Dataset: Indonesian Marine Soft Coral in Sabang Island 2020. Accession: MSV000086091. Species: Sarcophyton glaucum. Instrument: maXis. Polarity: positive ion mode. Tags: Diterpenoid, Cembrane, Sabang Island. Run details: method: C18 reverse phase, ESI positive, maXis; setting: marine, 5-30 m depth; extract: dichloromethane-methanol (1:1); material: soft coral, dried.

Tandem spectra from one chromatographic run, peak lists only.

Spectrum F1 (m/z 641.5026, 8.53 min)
#Peak m/z|norm. int.
95.0566|78
260.2239|332
280.2507|62
325.2048|72
334.3017|220
335.3036|71
338.1758|122
339.1843|125
341.1989|86
355.1782|117
357.1956|73
498.4635|805
499.4684|296
500.4732|82
516.4740|999
517.4789|416
518.4861|90
639.4052|137

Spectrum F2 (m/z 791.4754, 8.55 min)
#Peak m/z|norm. int.
104.0809|29
184.0557|110
243.0732|27
340.2152|15
358.2256|17
515.2606|208
516.2631|48
517.2736|208
518.2788|59
519.2901|16
770.5490|20
772.5706|27
773.5730|19
788.5689|106
789.4446|14
789.5179|72
789.5779|56
791.4766|999

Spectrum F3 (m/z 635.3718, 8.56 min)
#Peak m/z|norm. int.
321.1722|999
322.1763|222
337.1691|255
338.1714|63
339.1835|96
633.1532|69
635.3683|48

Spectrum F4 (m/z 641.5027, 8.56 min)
#Peak m/z|norm. int.
95.0580|99
123.0915|71
260.2232|365
261.2250|80
325.2032|99
334.3001|148
339.1854|90
341.1988|72
355.1791|150
357.1960|151
371.1719|64
498.4642|881
499.4674|220
500.4716|72
516.4742|999
517.4785|468
518.4859|112
639.4022|171

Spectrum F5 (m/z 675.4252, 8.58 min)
#Peak m/z|norm. int.
161.0731|91
163.0520|77
175.0896|147
232.1281|164
327.1841|68
339.1822|68
340.1899|123
341.2000|89
343.1802|97
355.1795|999
356.1837|223
357.1902|81
371.1719|86
449.2607|315
450.2630|76
657.4152|89
673.4286|108
675.4238|265

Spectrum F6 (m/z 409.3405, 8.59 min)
#Peak m/z|norm. int.
83.0569|999
109.0759|559
154.9862|340
157.0802|673
159.0991|479
171.0986|542
183.0994|329
185.1152|363
187.1295|318
197.1147|522
199.1308|476
211.1331|777
213.1474|485
225.1496|389
251.1631|479
253.1825|507
307.2280|618
389.3158|337

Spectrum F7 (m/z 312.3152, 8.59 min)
#Peak m/z|norm. int.
97.0745|48
107.0596|95
109.0374|54
119.0593|55
121.0769|57
123.0528|60
129.0456|58
133.0750|50
135.0959|94
145.0796|87
147.0593|75
149.0738|67
173.1160|50
181.0806|50
236.8607|77
268.2879|110
310.3063|68
312.3155|999

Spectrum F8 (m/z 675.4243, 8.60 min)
#Peak m/z|norm. int.
163.0525|89
175.0913|89
231.1191|96
232.1283|146
327.1855|121
339.1830|172
340.1933|148
341.1989|144
343.1784|115
355.1785|999
356.1828|282
357.1922|162
371.1739|191
449.2619|211
657.4166|89
672.4520|571
673.4535|381
675.4192|231

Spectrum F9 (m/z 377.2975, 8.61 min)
#Peak m/z|norm. int.
109.0392|42
123.0556|195
179.1234|999
180.1268|130
321.2314|126
377.2968|379

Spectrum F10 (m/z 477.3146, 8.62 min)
#Peak m/z|norm. int.
153.0333|164
165.0710|999
166.0741|151
205.1029|61
365.1794|61
475.3106|171
475.4101|58
477.3139|528

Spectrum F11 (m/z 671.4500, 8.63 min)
#Peak m/z|norm. int.
137.0737|14
297.1757|13
337.1667|13
339.1845|41
340.1917|13
341.1976|22
343.1819|13
355.1789|304
356.1846|43
357.1932|18
373.1896|38
415.2025|84
416.2069|19
611.4286|153
612.4313|68
613.4370|16
669.4311|21
671.4501|999

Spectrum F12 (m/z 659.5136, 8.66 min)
#Peak m/z|norm. int.
126.0073|50
245.2118|67
262.2399|821
263.2424|164
278.2355|52
292.2530|52
296.2473|215
350.2964|80
355.1783|62
486.4637|81
498.4619|86
516.4749|885
517.4781|333
518.4838|57
534.4852|999
535.4882|388
536.4917|68
657.4135|89

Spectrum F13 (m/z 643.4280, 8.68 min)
#Peak m/z|norm. int.
260.2224|166
262.2402|130
325.2030|216
339.1837|255
341.2007|225
343.2179|156
355.1779|177
357.1960|275
359.2133|187
498.4599|296
499.4744|166
500.4798|131
516.4776|669
517.4806|168
640.5214|199
641.4203|632
641.5175|137
643.4321|999

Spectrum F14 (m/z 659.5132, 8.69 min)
#Peak m/z|norm. int.
126.0070|51
245.2126|63
262.2396|847
263.2433|159
292.2518|51
296.2477|217
297.2505|51
350.2979|63
355.1795|103
486.4637|90
498.4625|83
516.4751|907
517.4778|369
518.4813|55
534.4854|999
535.4888|398
536.4926|80
657.4247|94

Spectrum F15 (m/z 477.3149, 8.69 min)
#Peak m/z|norm. int.
107.0218|23
125.0360|99
135.0211|80
153.0326|522
154.0371|42
165.0695|70
171.0458|370
172.0494|21
193.0288|28
253.0526|37
305.1609|102
306.1639|27
365.1857|168
366.1902|41
417.2917|144
418.2975|38
477.3141|999

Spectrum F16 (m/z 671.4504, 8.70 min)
#Peak m/z|norm. int.
159.0946|23
297.1740|42
325.1300|40
325.2060|29
337.1710|27
339.1841|78
341.1972|63
355.1796|288
356.1824|59
357.1947|58
371.1757|34
373.1909|41
415.2029|59
611.4253|171
612.4319|81
668.5411|25
669.4412|71
671.4514|999

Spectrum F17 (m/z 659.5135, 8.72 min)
#Peak m/z|norm. int.
262.2396|701
263.2430|144
296.2475|150
325.2004|50
339.1835|91
350.2970|82
355.1797|99
357.1953|59
369.1950|93
486.4653|88
498.4662|52
516.4748|782
517.4787|312
518.4819|51
534.4857|999
535.4896|415
536.4919|85
657.4312|507

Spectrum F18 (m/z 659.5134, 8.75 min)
#Peak m/z|norm. int.
262.2402|709
263.2439|145
278.2372|59
296.2468|190
325.2038|70
339.1836|98
341.2020|62
350.2970|59
355.1784|113
357.1955|50
486.4632|90
498.4654|63
516.4742|770
517.4786|345
534.4853|999
535.4878|315
536.4927|50
657.4293|380

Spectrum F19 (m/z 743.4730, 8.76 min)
#Peak m/z|norm. int.
113.0713|18
184.0544|57
249.1708|21
309.2318|32
313.2624|59
323.2133|29
355.1772|15
425.3542|16
491.2549|98
492.2616|36
493.2716|118
494.2761|28
495.2871|38
561.4462|41
740.4875|20
740.5662|25
741.4557|14
743.4734|999

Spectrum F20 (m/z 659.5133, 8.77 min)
#Peak m/z|norm. int.
262.2394|814
263.2441|148
296.2468|211
297.2511|69
325.2048|168
339.1837|125
341.1987|75
350.2958|69
355.1784|81
486.4643|119
498.4606|69
516.4742|850
517.4780|331
518.4808|65
534.4865|999
535.4893|404
536.4954|77
657.4303|281

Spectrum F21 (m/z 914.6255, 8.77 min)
#Peak m/z|norm. int.
104.0799|579
184.0549|294
257.2120|881
274.2385|390
275.2249|484
280.2505|750
376.3124|350
394.3246|644
510.3875|621
511.3907|275
554.4906|613
555.4959|407
572.5037|999
573.5052|381
734.5594|260
910.7195|303
911.5775|260
911.7231|478

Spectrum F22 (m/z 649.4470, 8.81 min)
#Peak m/z|norm. int.
121.0780|157
133.0787|133
145.0804|202
161.1125|125
163.0918|168
175.0550|168
285.1721|183
285.2089|124
297.1676|158
313.1673|314
315.1819|178
325.2029|151
331.1777|168
341.1983|142
343.2147|415
359.2108|276
646.4420|314
647.4337|999

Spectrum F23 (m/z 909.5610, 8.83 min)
#Peak m/z|norm. int.
104.0803|7
314.2648|5
347.0885|5
467.3528|9
653.3132|21
654.3174|8
659.3635|50
660.3677|21
747.5031|14
748.5095|6
851.5547|7
909.5603|999

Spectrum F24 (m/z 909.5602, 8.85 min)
#Peak m/z|norm. int.
104.0812|5
313.2627|14
314.2663|6
467.3486|8
653.3171|27
654.3118|6
659.3596|54
660.3669|30
661.3726|5
747.5073|9
748.5065|7
851.5610|7
909.5601|999

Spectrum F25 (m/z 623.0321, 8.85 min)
#Peak m/z|norm. int.
84.9995|43
289.9319|47
297.1945|46
331.9448|89
351.9513|59
373.9583|43
393.9639|176
413.9711|86
415.9656|141
455.9818|148
457.9794|47
475.9906|206
477.9854|305
540.0046|817
541.0052|86
558.0143|277
623.0311|999

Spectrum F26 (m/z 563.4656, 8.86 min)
#Peak m/z|norm. int.
95.0577|81
109.0745|65
121.0770|56
131.0616|62
135.0938|122
149.1106|94
159.0978|63
205.1763|55
215.1631|137
233.1758|145
257.2353|57
282.2686|92
307.2148|131
308.2208|54
310.2986|117
313.2634|999
314.2657|229
561.4065|59

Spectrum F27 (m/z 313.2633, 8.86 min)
#Peak m/z|norm. int.
81.0398|999
93.0415|469
105.0421|756
119.0596|601
121.0744|623
145.0795|725
149.0371|451
157.0785|517
159.0611|698
159.0965|698
163.0591|508
173.0775|791
181.0860|663
184.8697|543
185.1176|543
191.0871|685
257.2319|455
269.2919|583

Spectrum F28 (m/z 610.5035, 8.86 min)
#Peak m/z|norm. int.
85.0000|61
95.0584|65
109.0746|55
151.1268|172
171.0475|44
175.1262|50
193.1402|61
257.2341|41
295.1777|171
337.1688|46
341.1662|31
353.1604|33
354.2577|31
355.1801|95
356.1826|37
357.1951|54
608.6666|43
610.5038|999

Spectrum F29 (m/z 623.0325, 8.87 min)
#Peak m/z|norm. int.
289.9317|64
291.9256|42
311.9366|41
331.9443|125
351.9518|94
353.9463|43
393.9639|195
395.9612|43
413.9701|138
415.9670|135
455.9826|166
457.9782|56
475.9887|216
477.9855|344
540.0033|916
541.0063|98
558.0148|283
623.0321|999

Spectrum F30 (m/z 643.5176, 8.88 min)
#Peak m/z|norm. int.
262.2400|579
263.2430|114
280.2516|200
281.2542|51
500.4795|952
501.4834|377
502.4868|63
518.4904|999
519.4941|383
520.4969|74
625.5060|43

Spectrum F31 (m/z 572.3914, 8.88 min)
#Peak m/z|norm. int.
175.0928|28
202.1051|77
220.1148|39
248.1136|233
249.1183|32
266.1261|139
267.1304|29
274.2039|50
288.1103|47
317.1600|20
348.1342|34
400.2383|126
401.2422|42
460.2616|170
461.2695|53
512.3690|145
513.3723|65
572.3915|999

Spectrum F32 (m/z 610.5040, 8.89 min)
#Peak m/z|norm. int.
84.9993|122
95.0577|52
109.0750|44
144.0796|47
151.1263|158
165.1444|17
171.0447|19
175.1280|67
193.1413|79
239.2207|33
257.2344|34
295.1786|175
296.1844|24
355.1784|33
357.1949|47
608.4235|25
608.6669|42
610.5047|999

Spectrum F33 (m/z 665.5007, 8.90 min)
#Peak m/z|norm. int.
129.9789|167
147.9915|905
538.5173|157
539.5225|54
540.4728|865
541.4767|301
542.4817|59
558.4842|883
559.4874|353
560.4908|63
665.4999|999

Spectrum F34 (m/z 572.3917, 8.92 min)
#Peak m/z|norm. int.
107.0582|60
175.0917|77
202.1079|81
248.1124|171
266.1255|186
274.2043|96
281.1773|62
289.1629|73
348.1368|77
400.2400|126
430.3995|68
460.2635|173
461.2897|84
512.3668|180
513.3732|60
569.3967|118
570.4030|131
572.3915|999

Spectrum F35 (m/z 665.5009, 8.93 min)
#Peak m/z|norm. int.
129.9790|155
147.9915|902
327.2182|55
329.1027|92
357.0998|107
389.1275|75
538.5187|117
539.5186|53
540.4730|841
541.4769|374
542.4787|70
558.4850|999
559.4867|386
560.4939|52
665.4999|942

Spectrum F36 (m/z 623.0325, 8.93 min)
#Peak m/z|norm. int.
262.2401|211
289.9328|51
331.9443|76
351.9505|59
393.9647|150
413.9702|104
415.9661|116
455.9821|138
457.9788|51
475.9915|171
477.9857|298
478.9827|46
500.4821|58
540.0037|808
541.0066|90
558.0162|267
623.0325|999

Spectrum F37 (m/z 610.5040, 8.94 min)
#Peak m/z|norm. int.
81.0408|33
84.9991|89
95.0578|77
109.0763|37
144.0797|33
149.1112|47
151.1261|132
165.1427|34
175.1295|58
193.1411|79
239.2226|38
257.2330|31
295.1793|258
296.1826|76
310.2052|67
357.1966|27
608.6694|32
610.5032|999

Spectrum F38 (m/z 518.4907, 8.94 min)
#Peak m/z|norm. int.
81.0400|52
91.0269|56
109.0755|47
256.2488|60
262.2392|212
280.2507|441
281.2548|96
334.3003|89
500.4795|999
501.4824|402
502.4867|75
518.4908|333

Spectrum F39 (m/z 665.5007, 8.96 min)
#Peak m/z|norm. int.
129.9790|186
147.9912|872
500.4806|39
538.5188|155
539.5222|48
540.4736|894
541.4764|335
542.4799|63
558.4850|937
559.4875|380
560.4910|60
665.4999|999

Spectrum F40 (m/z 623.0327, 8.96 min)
#Peak m/z|norm. int.
262.2398|194
289.9308|57
329.9464|38
331.9448|78
351.9513|87
393.9643|167
413.9718|92
415.9669|89
455.9830|135
457.9799|54
475.9887|182
477.9870|283
500.4798|77
540.0039|782
541.0059|93
558.0152|249
623.0318|999

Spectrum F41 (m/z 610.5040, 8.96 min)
#Peak m/z|norm. int.
81.0397|25
84.9995|99
95.0575|69
109.0744|29
123.0920|29
144.0798|26
151.1267|97
165.1445|32
175.1288|48
193.1407|89
239.2223|32
257.2334|44
295.1788|219
296.1836|49
310.2057|58
355.1819|24
608.6713|31
610.5031|999

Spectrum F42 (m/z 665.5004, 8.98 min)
#Peak m/z|norm. int.
129.9790|137
147.9915|904
300.2791|45
500.4789|51
538.5182|124
539.5223|61
540.4728|889
541.4775|352
542.4806|67
558.4839|957
559.4879|422
560.4890|63
665.5002|999

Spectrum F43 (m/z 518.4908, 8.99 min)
#Peak m/z|norm. int.
79.0259|55
81.0401|85
91.0253|44
95.0564|53
119.0598|57
133.0777|51
147.0939|44
245.2109|44
256.2515|89
262.2400|296
263.2415|43
280.2505|527
281.2536|85
334.3007|89
500.4794|999
501.4819|371
502.4851|86
518.4898|402

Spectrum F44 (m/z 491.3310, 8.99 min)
#Peak m/z|norm. int.
81.0391|19
95.0567|16
135.0534|19
137.0730|16
142.0562|18
165.0713|179
169.0580|16
181.9714|23
184.8704|26
249.1324|18
267.0785|45
379.2033|255
380.2063|68
425.3607|15
433.3598|18
489.3452|37
489.4201|25
491.3298|999

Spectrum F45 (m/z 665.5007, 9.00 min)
#Peak m/z|norm. int.
129.9792|200
147.9913|959
327.2196|47
538.5176|106
539.5200|50
540.4731|842
541.4767|319
542.4808|57
558.4839|999
559.4876|377
560.4908|59
665.5003|856

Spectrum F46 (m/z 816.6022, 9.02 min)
#Peak m/z|norm. int.
104.0804|207
132.0786|85
133.0789|17
184.0551|31
472.3550|21
687.4810|42
688.4810|25
798.5936|293
799.5961|146
800.6006|57
813.4816|13
813.5362|15
816.6021|999

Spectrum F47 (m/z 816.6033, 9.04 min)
#Peak m/z|norm. int.
104.0803|168
132.0784|63
178.0875|19
184.0554|19
687.4800|20
798.5912|359
799.5962|174
800.5958|44
816.6022|999

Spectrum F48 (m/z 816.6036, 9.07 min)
#Peak m/z|norm. int.
86.0670|13
104.0802|155
105.0819|13
132.0783|48
133.0815|13
178.0896|26
184.0535|23
472.3565|14
687.4837|24
688.4837|12
798.5913|282
799.5945|173
800.6038|45
814.5325|12
814.5955|14
816.6024|999

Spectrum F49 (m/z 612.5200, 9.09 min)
#Peak m/z|norm. int.
84.9994|199
95.0584|19
121.0754|18
144.0793|39
177.1442|60
193.1407|15
195.1562|83
239.2218|38
257.2339|45
295.1788|24
297.1947|281
298.1979|57
355.1808|23
356.2696|24
609.4096|18
610.4131|14
610.5032|72
612.5193|999

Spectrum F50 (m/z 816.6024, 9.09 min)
#Peak m/z|norm. int.
104.0807|173
105.0824|12
132.0787|80
178.0875|17
184.0533|16
687.4851|26
746.4954|14
798.5901|279
799.5941|148
800.6030|35
813.5318|19
814.5774|16
816.6013|999

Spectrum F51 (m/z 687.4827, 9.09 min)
#Peak m/z|norm. int.
121.0764|23
147.0951|18
151.9654|37
169.9760|105
325.2086|20
355.1818|27
368.2478|47
371.2136|37
401.2209|22
431.2379|43
432.2498|129
433.2518|29
627.4694|38
628.4560|28
684.4410|19
685.4585|55
685.5402|22
687.4824|999

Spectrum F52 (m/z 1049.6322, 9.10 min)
#Peak m/z|norm. int.
138.0084|9
145.0228|10
262.2402|13
285.2275|10
314.2606|13
331.1944|11
340.1836|9
383.1677|14
452.2694|9
500.4816|11
518.4918|40
519.4897|17
665.5042|18
687.4844|33
688.4819|20
793.3824|18
821.4235|15
1049.6316|999

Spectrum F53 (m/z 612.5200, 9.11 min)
#Peak m/z|norm. int.
84.9994|182
95.0578|20
97.0731|16
109.0748|16
111.0910|14
121.0764|13
144.0801|42
177.1442|68
195.1566|73
196.1602|12
239.2226|38
257.2340|42
295.1775|14
297.1945|247
298.1981|45
356.2721|18
610.5037|42
612.5200|999

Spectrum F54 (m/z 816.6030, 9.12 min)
#Peak m/z|norm. int.
104.0802|165
105.0830|16
132.0781|98
133.0820|13
687.4896|16
745.4867|20
760.5317|21
798.5928|311
799.5934|180
800.5963|54
813.5571|16
814.5748|13
814.6148|15
816.6036|999

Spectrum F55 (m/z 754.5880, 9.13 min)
#Peak m/z|norm. int.
138.0086|149
237.0849|999
238.0869|85
500.4817|98
518.4915|129
687.4807|133
688.4861|48

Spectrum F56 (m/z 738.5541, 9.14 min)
#Peak m/z|norm. int.
109.0750|113
123.0923|110
243.1958|310
260.2242|999
261.2274|239
278.2357|200
280.2515|457
281.2552|138
376.3133|289
377.3207|115
394.3250|176
510.4642|162
522.4654|317
523.4695|121
540.4744|319
541.4766|133
558.4858|410
559.4916|182

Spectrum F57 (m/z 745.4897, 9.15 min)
#Peak m/z|norm. int.
147.0945|14
184.0543|62
217.1785|12
262.2391|15
309.2312|25
428.3710|34
469.2735|18
493.2747|241
494.2760|74
495.2859|17
509.1815|16
518.4913|24
519.4969|13
687.4819|48
688.4980|16
742.5605|11
743.4975|18
745.4888|999

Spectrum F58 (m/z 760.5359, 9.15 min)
#Peak m/z|norm. int.
159.0943|10
173.0755|13
184.0557|90
211.9005|15
340.2194|10
371.1748|13
447.2709|13
507.1681|37
598.4763|27
599.4857|12
689.4894|13
729.4066|12
729.4706|13
743.4908|15
757.5171|21
758.5102|11
758.5709|14
760.5366|999

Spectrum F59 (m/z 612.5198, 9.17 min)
#Peak m/z|norm. int.
84.9993|198
95.0576|14
97.0739|27
109.0748|14
111.0913|13
121.0768|16
144.0796|47
177.1446|67
195.1568|77
196.1597|14
239.2225|33
257.2343|38
297.1949|246
298.1982|49
356.2703|22
609.4150|14
610.5040|18
612.5193|999

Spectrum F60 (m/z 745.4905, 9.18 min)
#Peak m/z|norm. int.
184.0542|428
262.2426|89
280.2513|55
387.2069|122
388.2082|60
428.3679|138
493.2723|150
495.2955|67
500.4810|123
509.1810|143
518.4903|229
519.4891|114
687.4842|319
688.4855|115
714.5635|123
742.5003|69
743.5082|87
745.4872|999
